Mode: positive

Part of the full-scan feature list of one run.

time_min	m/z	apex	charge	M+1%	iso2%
18.92	183.983	4.1e0	-	-	-
18.92	159.962	1.8e1	-	-	-
18.93	113.966	4.8e1	-	-	-
18.93	253.906	3.0e0	-	-	-
18.96	258.890	2.0e1	-	-	-
18.96	126.937	3.0e0	-	-	-
18.96	416.754	2.0e0	-	-	-
18.97	130.967	6.7e1	-	-	-
18.97	165.449	3.0e0	-	-	-
18.98	142.968	3.6e1	-	-	-
18.98	114.972	7.1e0	-	-	-
18.99	101.049	6.1e0	-	-	-
18.99	111.970	4.1e0	-	-	-
19.00	135.949	4.1e1	-	-	-
19.01	143.965	4.5e1	-	-	-
19.01	112.964	4.6e0	-	-	-
19.01	523.722	4.1e0	-	-	-
19.01	612.628	2.0e0	-	-	-
19.02	139.021	1.7e1	-	-	-
19.02	195.919	8.1e0	-	-	-
19.02	102.098	4.1e0	-	-	-
19.03	118.948	6.9e1	-	-	-
19.03	151.945	1.0e1	-	-	-
19.03	112.947	3.2e0	-	-	-
19.03	355.871	3.0e0	-	-	-
19.04	107.957	2.9e1	-	-	-
19.04	100.936	7.1e0	-	-	-
19.05	193.929	2.6e1	-	-	-
19.05	153.960	8.3e0	-	-	-
19.05	397.319	2.0e0	-	-	-
19.06	130.971	6.3e1	-	-	-
19.06	184.992	1.9e1	-	-	-
19.07	170.910	5.1e0	-	-	-
19.07	507.750	3.0e0	-	-	-
19.08	128.957	2.5e1	-	-	-
19.08	128.034	4.1e0	-	-	-
19.09	288.873	4.1e0	-	-	-
19.09	139.970	2.3e1	-	-	-
19.10	135.953	5.4e1	-	-	-
19.14	142.964	2.4e1	-	-	-
19.14	193.917	1.8e1	-	-	-
19.14	304.888	1.1e1	-	-	-
19.14	257.073	2.0e0	-	-	-
19.14	146.942	3.0e1	-	-	-
19.14	107.084	5.1e0	-	-	-
19.15	112.976	4.1e0	-	-	-
19.17	130.969	6.2e1	-	-	-
19.17	182.982	4.2e1	-	-	-
19.17	128.956	2.2e1	-	-	-
19.17	100.933	7.1e0	-	-	-
19.17	165.060	5.1e0	-	-	-
19.18	213.933	5.7e0	-	-	-
19.19	105.967	5.1e0	-	-	-
19.20	139.964	2.1e1	-	-	-
19.20	240.938	3.0e0	-	-	-
19.21	118.948	6.1e1	-	-	-
19.21	129.038	9.1e0	-	-	-
19.21	412.757	6.1e0	-	-	-
19.22	111.032	2.3e1	-	-	-
19.22	140.996	1.1e1	-	-	-
19.22	147.048	5.1e0	-	-	-
19.22	102.101	4.1e0	-	-	-
19.23	157.030	1.2e1	-	-	-
19.24	135.950	5.4e1	-	-	-
19.24	102.020	4.1e0	-	-	-
19.25	114.964	6.1e0	-	-	-
19.25	149.979	5.5e0	-	-	-
19.25	115.002	4.1e0	-	-	-
19.25	148.963	4.1e0	-	-	-
19.25	193.043	3.0e0	-	-	-
19.25	396.791	2.0e0	-	-	-
19.25	420.851	3.0e0	-	-	-
19.26	143.961	3.7e1	-	-	-
19.26	139.049	7.1e0	-	-	-
19.26	274.899	2.0e0	-	-	-
19.27	163.940	2.1e1	-	-	-
19.30	414.828	4.1e0	-	-	-
19.31	100.932	8.6e0	-	-	-
19.31	133.962	4.1e0	-	-	-
19.32	262.874	1.0e1	-	-	-
19.32	156.963	6.7e0	-	-	-
19.32	171.988	3.0e0	-	-	-
19.33	142.957	1.5e1	-	-	-
19.34	191.955	1.0e1	-	-	-
19.34	120.042	3.0e0	-	-	-
19.36	112.024	2.0e0	-	-	-
19.36	113.972	2.1e1	-	-	-
19.38	163.942	2.7e1	-	-	-
19.38	110.012	3.0e0	-	-	-
19.41	338.855	1.5e1	-	-	-
19.42	110.019	2.0e0	-	-	-
19.43	263.856	7.1e0	-	-	-
19.44	101.040	6.9e0	-	-	-
19.45	340.860	5.1e0	-	-	-
